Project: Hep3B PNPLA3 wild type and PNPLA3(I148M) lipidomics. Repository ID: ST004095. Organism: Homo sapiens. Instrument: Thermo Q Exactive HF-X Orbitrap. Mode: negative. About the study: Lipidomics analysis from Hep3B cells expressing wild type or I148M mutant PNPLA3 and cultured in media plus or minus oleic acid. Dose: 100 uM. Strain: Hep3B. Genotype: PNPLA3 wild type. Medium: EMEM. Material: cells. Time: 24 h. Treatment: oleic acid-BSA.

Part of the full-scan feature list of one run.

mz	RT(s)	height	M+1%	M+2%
221.154	987	5.4e4	-	-
440.419	987	5.3e4	-	-
274.977	987	5.3e4	-	-
249.030	987	5.0e4	-	-
362.941	987	4.7e4	-	-
269.212	987	4.3e4	-	-
645.150	987	3.7e4	-	-
250.109	987	3.6e4	-	-
204.970	987	3.5e4	-	-
528.470	988	8.9e4	-	-
682.593	988	4.6e4	-	-
474.286	988	3.7e4	-	-
939.680	989	6.3e4	58	-
910.660	990	1.3e5	53	-
632.599	990	8.6e4	38	-
796.669	990	4.9e4	-	-
668.577	990	1.4e5	37	-
874.702	990	1.0e5	50	-
695.596	990	9.2e4	46	-
711.560	991	4.5e4	48	-
779.553	991	3.6e4	-	-
650.610	992	4.8e4	-	-
898.699	992	3.9e4	53	-
730.576	994	2.1e5	53	-
719.587	994	9.7e4	51	-
708.615	994	6.2e4	-	-
776.603	994	5.5e4	-	-
348.954	994	4.9e4	-	-
812.583	994	4.1e4	-	-
824.618	995	1.5e5	66	23
314.112	995	4.1e4	-	-
212.965	995	3.9e4	-	-
786.602	996	1.3e5	-	-
624.594	997	2.3e5	49	-
728.642	998	1.4e5	39	-
796.630	998	1.2e5	-	-
1397.886	998	1.0e5	-	-
894.661	998	9.8e4	-	-
280.983	998	7.0e4	-	-
295.228	998	4.5e4	-	-
666.602	999	2.1e5	44	-
808.605	999	1.3e5	-	-
831.596	999	1.1e5	-	-
787.606	999	9.0e4	-	-
1191.781	999	7.9e4	-	-
242.176	999	5.4e4	-	-
215.129	999	4.7e4	-	-
485.420	999	4.2e4	-	-
1340.241	1000	2.0e5	70	43
778.660	1000	1.9e5	58	-
214.474	1000	1.6e5	-	-
766.540	1000	6.9e4	-	-
859.629	1000	6.2e4	-	-
727.600	1000	6.0e4	-	-
567.536	1000	5.9e4	-	-
302.831	1000	5.8e4	-	-
848.616	1000	5.6e4	-	-
766.760	1000	5.4e4	-	-
728.542	1000	5.2e4	-	-
1330.211	1001	1.6e5	81	69
687.339	1001	1.4e5	-	-
697.962	1001	1.3e5	-	-
654.605	1001	7.6e4	-	-
754.530	1001	7.3e4	-	-
722.590	1001	6.0e4	-	-
874.655	1001	5.6e4	-	-
372.901	1001	5.4e4	-	-
271.228	1001	5.1e4	-	-
701.511	1001	5.0e4	-	-
777.549	1001	4.9e4	-	-
803.564	1001	4.6e4	-	-
468.897	1001	4.2e4	-	-
975.634	1001	4.2e4	-	-
829.591	1001	3.9e4	-	-
1086.726	1001	7.2e4	-	-
339.200	1002	1.2e5	21	-
400.909	1002	5.3e4	-	-
785.653	1003	1.3e5	-	-
981.650	1003	1.1e5	71	-
781.608	1003	9.6e4	-	-
705.577	1003	5.5e4	-	-
913.663	1004	3.4e5	55	18
836.617	1004	2.6e5	60	19
1001.842	1004	7.2e4	63	-
1125.848	1004	5.0e4	-	-
850.635	1004	4.8e4	-	-
862.655	1004	4.6e4	-	-
940.672	1005	1.3e5	-	-
991.902	1005	1.0e5	78	-
826.678	1005	9.9e4	73	-
1059.890	1005	9.7e4	72	-
732.592	1005	6.0e4	39	-
249.032	1005	3.8e4	-	-
723.594	1006	3.9e4	-	-
1050.642	1006	3.8e4	-	-
758.607	1007	1.1e5	54	-
770.574	1007	7.0e4	36	-
786.661	1008	5.6e4	-	-
882.704	1009	1.5e5	68	-
640.581	1009	9.4e4	48	-
1192.786	1009	3.6e4	-	-
742.540	1010	4.4e4	41	-
297.059	1010	4.2e4	-	-
1044.856	1010	4.1e4	-	-
248.890	1010	4.1e4	-	-
780.582	1011	2.0e5	51	-
708.608	1011	7.9e4	-	-
1049.638	1011	5.9e4	-	-
752.642	1011	4.4e4	-	-
789.549	1011	3.8e4	-	-
809.639	1011	1.0e5	69	-
212.964	1011	4.0e4	-	-
430.928	1011	3.9e4	-	-
786.626	1013	3.4e5	56	15
741.652	1013	9.6e4	-	-
637.589	1013	5.0e4	-	-
764.605	1013	5.9e4	-	-
869.609	1013	3.6e4	-	-
894.621	1015	2.8e5	62	18
762.600	1015	2.2e5	-	-
962.609	1015	9.5e4	70	-
824.618	1015	6.5e4	-	-
1030.596	1015	4.8e4	63	-
647.466	1015	4.3e4	-	-
956.592	1015	3.6e4	-	-
1083.763	1016	2.3e5	74	30
236.930	1016	1.2e5	-	-
728.643	1016	3.6e4	-	-
748.608	1017	1.3e5	53	-
1194.810	1017	1.3e5	76	28
680.620	1017	1.1e5	50	-
723.626	1017	7.2e4	50	-
696.611	1017	6.8e4	71	-
1057.748	1017	5.7e4	75	-
796.631	1017	5.1e4	-	-
249.034	1017	4.0e4	-	-
624.868	1017	3.9e4	-	-
763.604	1018	1.1e5	-	-
839.619	1018	4.1e4	-	-
248.945	1019	4.2e4	-	-
674.485	1019	3.6e4	-	-
720.590	1020	5.2e4	-	-
942.622	1021	5.2e4	-	-
795.589	1021	5.1e4	-	-
248.886	1021	4.3e4	-	-
873.678	1022	1.3e5	45	23
848.655	1022	7.9e4	54	-
992.663	1022	6.5e4	-	-
810.682	1023	1.7e5	53	-
520.910	1023	1.5e5	-	-
243.160	1023	3.9e4	-	-
861.594	1023	3.7e4	-	-
774.601	1024	2.1e5	48	-
1411.904	1024	8.2e4	63	49
214.473	1024	7.8e4	-	-
664.625	1024	4.5e4	-	-
656.885	1024	4.1e4	-	-
1097.860	1024	3.9e4	-	-
806.598	1024	3.0e5	70	28
766.618	1024	1.5e5	45	-
698.631	1024	9.0e4	-	-
778.611	1024	8.7e4	35	-
771.639	1024	7.1e4	65	49
844.645	1024	3.9e4	-	-
920.675	1025	7.2e4	63	-
314.112	1025	5.2e4	-	-
983.732	1025	3.9e4	-	-
868.605	1026	1.7e5	54	27
300.096	1026	1.5e5	-	-
843.593	1026	1.1e5	-	-
368.961	1026	7.9e4	-	-
953.695	1026	6.3e4	67	-
744.597	1026	4.9e4	-	-
984.736	1026	4.2e4	-	-
249.035	1026	4.0e4	-	-
743.634	1026	3.7e4	-	-
936.593	1027	5.8e4	57	-
1004.581	1027	3.5e4	-	-
757.647	1027	3.5e4	-	-
1059.763	1028	3.9e4	61	-
721.586	1029	5.1e4	-	-
1009.748	1030	2.0e5	64	34
770.609	1030	3.8e4	-	-
696.608	1031	1.2e5	52	39
763.603	1031	1.1e5	-	-
723.626	1031	9.3e4	33	-
660.630	1031	3.9e4	-	-
668.620	1032	2.4e5	52	17
690.641	1032	5.6e4	54	-
758.627	1032	3.9e4	53	-
658.591	1032	3.6e4	-	-
736.612	1033	2.2e5	54	-
348.954	1033	5.6e4	-	-
888.671	1035	3.3e5	61	31
872.639	1035	2.1e5	52	-
918.618	1035	1.4e5	49	-
1035.764	1035	6.1e4	85	-
795.635	1035	6.1e4	-	-
846.621	1035	4.3e4	-	-
694.634	1036	1.5e5	47	-
986.608	1036	5.0e4	63	-
876.644	1037	1.4e5	61	-
820.645	1037	1.1e5	-	-
685.506	1037	6.4e4	-	-
610.561	1037	4.7e4	-	-
1001.842	1038	1.4e5	56	55
1029.869	1038	1.4e5	42	-
1064.658	1038	1.1e5	-	-
849.662	1038	9.9e4	-	-
524.513	1038	7.7e4	23	-
214.475	1038	7.5e4	-	-
943.653	1038	7.0e4	65	-
1125.850	1038	6.8e4	80	-
288.936	1038	5.8e4	-	-
917.650	1038	5.7e4	-	-
1011.641	1038	4.4e4	-	-
979.694	1038	4.3e4	-	-
956.658	1038	3.8e4	-	-
1079.629	1038	3.6e4	-	-
800.674	1039	2.2e5	26	-
991.903	1039	1.8e5	66	25
859.769	1039	7.2e4	-	-
710.650	1039	7.0e4	-	-
1008.896	1039	5.6e4	-	-
982.673	1039	5.3e4	79	-
1126.628	1039	4.9e4	-	-
860.791	1039	4.2e4	-	-
867.087	1039	3.7e4	-	-
1059.890	1040	1.8e5	84	26
712.646	1040	9.6e4	41	-
916.693	1040	8.8e4	-	-
1057.637	1040	7.3e4	52	-
1199.627	1040	7.1e4	-	-
1675.385	1040	4.5e4	-	-
991.658	1040	3.7e4	-	-
1267.617	1040	3.6e4	-	-
995.666	1041	3.5e5	68	20
780.635	1041	1.2e5	42	-
989.650	1041	1.2e5	-	-
778.639	1041	6.7e4	-	-
1132.644	1041	6.3e4	-	-
945.728	1041	5.7e4	-	-
821.649	1041	5.5e4	-	-
876.684	1041	5.0e4	-	-
852.390	1041	4.0e4	-	-
891.672	1041	4.0e4	-	-
1208.825	1042	9.1e4	96	-
1125.624	1042	6.1e4	-	-
930.688	1042	6.0e4	-	-
973.671	1042	5.5e4	70	-
812.585	1042	5.0e4	-	-
796.594	1042	4.9e4	-	-
1193.609	1042	4.8e4	-	-
713.538	1042	4.7e4	-	-
777.549	1042	4.3e4	-	-
732.613	1043	2.6e5	53	-
1063.654	1043	2.0e5	-	-
634.614	1043	1.8e5	44	-
859.789	1043	8.4e4	-	-
863.704	1043	6.7e4	-	-
678.641	1043	4.9e4	-	-
1674.381	1043	4.2e4	-	-
859.223	1043	3.7e4	-	-
1041.659	1043	3.7e4	-	-
670.592	1043	3.2e5	47	42
697.610	1043	2.2e5	48	22
896.676	1043	1.3e5	62	-
1131.641	1043	1.0e5	-	-
794.597	1043	7.6e4	-	-
990.653	1043	6.4e4	-	-
877.686	1043	4.7e4	-	-
275.076	1043	4.6e4	-	-
242.995	1043	4.2e4	-	-
509.494	1044	2.6e5	-	-
826.634	1044	1.6e5	48	15
1065.661	1044	4.5e4	-	-
985.637	1044	3.9e4	-	-
778.615	1045	2.0e5	52	-
710.629	1045	2.0e5	53	-
1085.780	1045	4.1e4	-	-
840.651	1046	5.8e4	-	-
911.706	1046	4.1e4	-	-
1200.631	1046	4.0e4	-	-
249.031	1046	3.8e4	-	-
747.616	1047	1.9e5	-	-
1378.108	1047	1.3e5	91	50
810.641	1047	4.1e4	-	-
510.497	1048	9.9e4	-	-
1300.092	1048	3.7e4	112	85
1290.151	1049	5.0e4	114	-
1327.111	1049	3.6e4	-	-
662.610	1049	3.5e4	-	-
862.655	1050	5.3e4	62	-
764.607	1050	4.2e4	-	-
326.188	1050	3.6e4	-	-
870.705	1051	9.2e4	-	-
846.677	1051	5.0e4	-	-
668.612	1053	1.7e5	37	36
695.632	1053	1.1e5	-	-
792.618	1053	6.7e4	-	-
248.945	1054	4.5e4	-	-
814.636	1056	2.5e5	57	-
706.636	1056	2.5e5	46	-
774.623	1056	2.0e5	47	21
249.034	1056	3.9e4	-	-
852.649	1057	1.4e5	52	-
758.608	1058	1.1e5	46	-
866.665	1058	9.1e4	-	-
784.623	1059	1.7e5	47	-
816.642	1059	4.3e4	-	-
710.622	1060	1.2e5	70	48
737.641	1060	9.2e4	48	-
834.628	1060	5.1e4	54	-
674.646	1060	5.0e4	-	-
772.645	1060	4.9e4	-	-
704.657	1060	7.8e4	48	-
773.645	1060	5.0e4	-	-
763.628	1061	1.1e5	-	-
1085.779	1061	6.4e4	98	45
248.890	1061	3.7e4	-	-
766.602	1061	3.7e4	-	-
642.596	1062	7.3e4	-	-
1006.785	1062	4.4e4	55	-
747.614	1063	1.6e5	-	-
682.637	1063	9.2e4	42	-
750.625	1063	8.6e4	48	-
864.650	1064	5.3e4	44	-
867.669	1065	5.7e4	-	-
604.872	1066	3.5e4	-	-
1011.764	1067	2.9e5	65	21
861.594	1067	3.9e4	-	-
720.589	1068	6.2e4	-	-
692.657	1068	6.0e4	39	-
787.643	1068	3.7e4	-	-
1105.767	1069	9.6e4	70	-
248.887	1069	4.2e4	-	-
234.929	1070	8.7e4	-	-
202.939	1070	7.1e4	-	-
854.665	1071	3.5e5	52	16
297.153	1071	1.0e5	-	-
668.612	1071	8.4e4	-	-
514.893	1071	7.6e4	-	-
670.611	1071	6.0e4	-	-
541.483	1071	4.1e4	-	-
1044.857	1071	3.9e4	79	-
387.103	1071	3.8e4	-	-
873.708	1072	2.4e5	61	-
523.510	1072	2.1e5	-	-
780.673	1072	8.4e4	-	-
781.676	1072	7.5e4	-	-
792.618	1072	7.1e4	-	-
1335.245	1072	6.1e4	-	-
203.941	1072	5.3e4	-	-
214.475	1072	5.0e4	-	-
852.650	1072	4.8e4	-	-
206.942	1072	4.5e4	-	-
741.569	1072	4.1e4	-	-
285.207	1072	4.0e4	-	-
302.831	1072	3.9e4	-	-
333.938	1072	3.8e4	-	-
204.940	1073	1.2e5	-	-
214.471	1073	9.7e4	-	-
689.331	1073	5.3e4	-	-
582.881	1073	5.2e4	-	-
700.002	1073	4.8e4	-	-
768.798	1073	3.8e4	-	-
884.720	1074	7.2e4	-	-
588.898	1074	7.1e4	-	-
624.868	1074	4.5e4	-	-
249.031	1074	3.7e4	-	-
705.576	1074	3.7e4	-	-
430.928	1074	3.6e4	-	-
941.694	1074	3.6e4	-	-
719.586	1077	1.1e5	-	-
875.714	1077	4.5e4	-	-
843.593	1078	1.1e5	-	-
692.657	1080	4.5e4	58	-
1063.794	1080	3.5e4	-	-
802.633	1081	2.6e5	46	16
762.601	1081	2.2e5	-	-
721.587	1081	4.5e4	-	-
782.611	1081	3.8e4	-	-
249.032	1082	4.3e4	-	-
896.636	1083	1.9e5	50	16
964.624	1083	7.7e4	57	-
1443.932	1083	4.6e4	98	-
1317.885	1083	3.8e4	81	-
720.652	1084	1.3e5	40	-
763.604	1084	1.1e5	32	-
788.640	1084	9.0e4	60	-
1032.611	1084	4.5e4	57	-
776.640	1085	1.9e5	-	-
748.617	1085	4.4e4	-	-
708.652	1086	2.4e5	-	-
1039.903	1086	5.7e4	62	-
1343.901	1087	1.5e5	85	47
734.629	1089	1.1e5	46	-
696.652	1089	2.4e5	51	-
666.641	1089	2.4e5	46	9
764.640	1089	1.6e5	58	-
